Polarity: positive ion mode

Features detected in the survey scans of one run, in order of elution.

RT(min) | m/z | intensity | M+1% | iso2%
13.23 | 139.989 | 7.0e1 | - | -
13.23 | 418.224 | 3.8e1 | - | -
13.23 | 489.126 | 2.4e1 | - | -
13.23 | 245.223 | 1.8e1 | - | -
13.26 | 243.879 | 3.0e1 | - | -
13.27 | 110.022 | 2.6e1 | - | -
13.27 | 115.969 | 2.5e1 | - | -
13.27 | 142.992 | 1.9e1 | - | -
13.28 | 112.521 | 2.8e1 | - | -
13.28 | 186.983 | 2.3e1 | - | -
13.30 | 591.048 | 1.5e1 | - | -
13.33 | 143.960 | 5.0e1 | - | -
13.33 | 418.216 | 2.1e1 | - | -
13.34 | 184.983 | 6.2e1 | - | -
13.34 | 145.957 | 2.0e1 | - | -
13.35 | 223.982 | 2.2e1 | - | -
13.36 | 354.260 | 2.8e1 | - | -
13.38 | 165.989 | 1.9e1 | - | -
13.38 | 110.018 | 1.7e1 | - | -
13.39 | 100.511 | 4.5e1 | - | -
13.39 | 101.076 | 2.1e1 | - | -
13.39 | 353.247 | 7.7e1 | - | -
13.39 | 139.990 | 6.2e1 | - | -
13.40 | 184.985 | 4.6e1 | - | -
13.41 | 184.980 | 4.9e1 | - | -
13.41 | 143.963 | 3.7e1 | - | -
13.42 | 113.972 | 1.6e1 | - | -
13.43 | 313.253 | 4.0e1 | - | -
13.43 | 158.964 | 2.3e1 | - | -
13.45 | 336.311 | 5.9e1 | - | -
13.46 | 917.432 | 5.2e1 | - | -
13.46 | 186.975 | 2.6e1 | - | -
13.47 | 847.454 | 3.7e1 | 38 | -
13.47 | 292.098 | 1.3e1 | - | -
13.48 | 536.148 | 4.6e1 | - | -
13.48 | 473.231 | 3.4e1 | - | -
13.48 | 639.078 | 3.3e1 | - | -
13.48 | 338.258 | 2.8e1 | - | -
13.48 | 339.271 | 2.0e1 | - | -
13.48 | 714.147 | 1.9e1 | - | -
13.48 | 271.588 | 1.7e1 | - | -
13.49 | 491.240 | 4.2e1 | - | -
13.49 | 538.157 | 3.7e1 | - | -
13.49 | 291.103 | 3.2e1 | - | -
13.50 | 917.442 | 6.6e1 | - | -
13.50 | 540.632 | 2.9e1 | - | -
13.50 | 502.193 | 1.6e1 | - | -
13.50 | 303.957 | 1.5e1 | - | -
13.50 | 339.281 | 1.4e1 | - | -
13.50 | 464.178 | 1.3e1 | - | -
13.50 | 1503.568 | 7.2e1 | 70 | 77
13.50 | 304.958 | 6.8e1 | - | -
13.50 | 528.289 | 5.3e1 | - | -
13.50 | 948.450 | 5.1e1 | - | -
13.50 | 713.144 | 5.0e1 | - | -
13.50 | 780.260 | 3.6e1 | - | -
13.50 | 531.214 | 2.3e1 | - | -
13.50 | 778.766 | 2.1e1 | - | -
13.50 | 896.435 | 1.3e1 | - | -
13.50 | 292.094 | 1.3e1 | - | -
13.51 | 1019.367 | 5.8e1 | 60 | -
13.51 | 580.172 | 3.3e1 | - | -
13.51 | 579.153 | 3.1e1 | - | -
13.51 | 1123.280 | 2.6e1 | - | -
13.51 | 747.358 | 1.9e1 | - | -
13.51 | 269.086 | 1.9e1 | - | -
13.52 | 512.188 | 6.6e1 | 31 | -
13.52 | 509.244 | 3.4e1 | - | -
13.52 | 918.447 | 2.8e1 | - | -
13.52 | 514.269 | 2.6e1 | - | -
13.52 | 271.583 | 2.3e1 | - | -
13.52 | 1502.610 | 2.1e1 | - | -
13.52 | 537.652 | 1.7e1 | - | -
13.52 | 492.248 | 1.5e1 | - | -
13.53 | 291.595 | 5.4e1 | 26 | -
13.53 | 270.587 | 3.8e1 | - | -
13.53 | 115.971 | 2.2e1 | - | -
13.54 | 537.150 | 6.9e1 | - | -
13.54 | 538.152 | 4.6e1 | - | -
13.54 | 449.224 | 4.0e1 | - | -
13.54 | 712.152 | 3.4e1 | - | -
13.54 | 1018.349 | 3.2e1 | - | -
13.54 | 752.290 | 1.7e1 | - | -
13.54 | 1560.437 | 1.3e1 | - | -
13.55 | 888.465 | 4.3e1 | - | -
13.55 | 538.142 | 3.8e1 | - | -
13.56 | 337.262 | 7.8e1 | - | -
13.56 | 182.963 | 3.2e1 | - | -
13.56 | 639.070 | 2.6e1 | - | -
13.56 | 336.311 | 6.5e1 | - | -
13.56 | 143.964 | 3.4e1 | - | -
13.56 | 300.967 | 3.3e1 | - | -
13.56 | 540.652 | 2.2e1 | - | -
13.57 | 745.357 | 2.3e1 | - | -
13.57 | 530.341 | 2.3e1 | - | -
13.57 | 617.363 | 1.9e1 | - | -
13.57 | 269.092 | 1.8e1 | - | -
13.58 | 685.062 | 1.9e1 | - | -
13.58 | 634.373 | 1.4e1 | - | -
13.59 | 186.977 | 2.3e1 | - | -
13.60 | 100.513 | 5.1e1 | - | -
13.61 | 271.079 | 4.7e1 | - | -
13.61 | 115.967 | 2.5e1 | - | -
13.61 | 101.076 | 1.7e1 | - | -
13.61 | 840.437 | 1.5e1 | - | -
13.61 | 339.272 | 1.5e1 | - | -
13.61 | 184.982 | 4.8e1 | - | -
13.61 | 484.244 | 3.7e1 | - | -
13.61 | 145.955 | 2.0e1 | - | -
13.61 | 607.128 | 1.5e1 | - | -
13.62 | 291.097 | 2.1e1 | - | -
13.62 | 543.147 | 1.9e1 | - | -
13.63 | 839.415 | 2.6e1 | - | -
13.63 | 186.983 | 2.0e1 | - | -
13.63 | 270.585 | 1.7e1 | - | -
13.64 | 542.138 | 3.1e1 | - | -
13.64 | 534.247 | 2.4e1 | - | -
13.64 | 291.103 | 2.0e1 | - | -
13.66 | 840.427 | 1.8e1 | - | -
13.67 | 142.990 | 1.9e1 | - | -
13.68 | 156.990 | 2.1e1 | - | -
13.70 | 417.215 | 5.6e1 | - | -
13.70 | 158.962 | 1.9e1 | - | -
13.71 | 139.990 | 6.9e1 | - | -
13.71 | 337.253 | 6.1e1 | - | -
13.71 | 457.200 | 2.2e1 | - | -
13.71 | 263.224 | 2.1e1 | - | -
13.71 | 113.969 | 1.5e1 | - | -
13.72 | 110.022 | 2.2e1 | - | -
13.72 | 142.994 | 1.4e1 | - | -
13.72 | 333.120 | 3.1e1 | - | -
13.73 | 376.296 | 3.6e1 | - | -
13.73 | 117.962 | 1.4e1 | - | -
13.74 | 100.019 | 1.7e1 | - | -
13.74 | 893.366 | 1.5e1 | - | -
13.77 | 186.976 | 3.2e1 | - | -
13.77 | 113.965 | 1.8e1 | - | -
13.77 | 165.986 | 1.7e1 | - | -
13.77 | 137.966 | 1.4e1 | - | -
13.77 | 617.380 | 1.4e1 | - | -
13.78 | 182.965 | 3.3e1 | - | -
13.78 | 141.989 | 3.1e1 | - | -
13.79 | 545.343 | 1.9e1 | - | -
13.79 | 100.015 | 1.5e1 | - | -
13.80 | 525.331 | 5.8e1 | - | -
13.80 | 143.961 | 4.5e1 | - | -
13.80 | 457.204 | 2.3e1 | - | -
13.80 | 599.369 | 2.1e1 | - | -
13.80 | 223.985 | 2.0e1 | - | -
13.82 | 337.257 | 5.2e1 | - | -
13.82 | 417.221 | 4.9e1 | - | -
13.82 | 633.370 | 1.9e1 | - | -
13.83 | 140.994 | 3.2e1 | - | -
13.83 | 115.967 | 2.8e1 | - | -
13.83 | 284.906 | 2.1e1 | - | -
13.83 | 280.249 | 1.9e1 | - | -
13.83 | 110.021 | 1.8e1 | - | -
13.83 | 429.281 | 1.8e1 | - | -
13.83 | 142.994 | 1.7e1 | - | -
13.84 | 263.229 | 2.2e1 | - | -
13.84 | 113.969 | 1.9e1 | - | -
13.84 | 435.229 | 1.7e1 | - | -
13.85 | 312.244 | 1.5e1 | - | -
13.86 | 341.246 | 1.6e1 | - | -
13.87 | 385.277 | 1.7e1 | - | -
13.87 | 100.017 | 1.6e1 | - | -
13.88 | 143.962 | 5.9e1 | - | -
13.88 | 145.952 | 1.7e1 | - | -
13.88 | 154.972 | 1.5e1 | - | -
13.90 | 158.970 | 2.1e1 | - | -
13.92 | 182.965 | 3.0e1 | - | -
13.92 | 144.983 | 1.4e1 | - | -
13.93 | 156.993 | 1.6e1 | - | -
13.94 | 417.219 | 3.2e1 | - | -
13.95 | 141.986 | 3.4e1 | - | -
13.96 | 184.983 | 7.0e1 | - | -
13.96 | 100.014 | 1.9e1 | - | -
13.98 | 243.876 | 4.3e1 | - | -
13.98 | 158.962 | 2.3e1 | - | -
13.98 | 615.361 | 2.2e1 | - | -
13.98 | 508.309 | 2.0e1 | - | -
13.99 | 140.997 | 4.1e1 | - | -
13.99 | 112.521 | 3.1e1 | - | -
13.99 | 142.986 | 2.5e1 | - | -
13.99 | 115.967 | 2.4e1 | - | -
13.99 | 457.202 | 1.8e1 | - | -
13.99 | 633.367 | 2.6e1 | 59 | -
13.99 | 491.126 | 1.5e1 | - | -
14.00 | 599.358 | 4.7e1 | - | -
14.00 | 600.371 | 3.4e1 | - | -
14.00 | 145.955 | 2.7e1 | - | -
14.01 | 617.370 | 4.1e1 | - | -
14.01 | 223.983 | 2.7e1 | - | -
14.02 | 550.358 | 2.7e1 | - | -
14.03 | 184.982 | 7.1e1 | - | -
14.03 | 140.993 | 3.5e1 | - | -
14.04 | 182.960 | 3.3e1 | - | -
14.05 | 245.882 | 1.6e1 | - | -
14.05 | 417.223 | 2.3e1 | - | -
14.06 | 485.077 | 3.0e1 | - | -
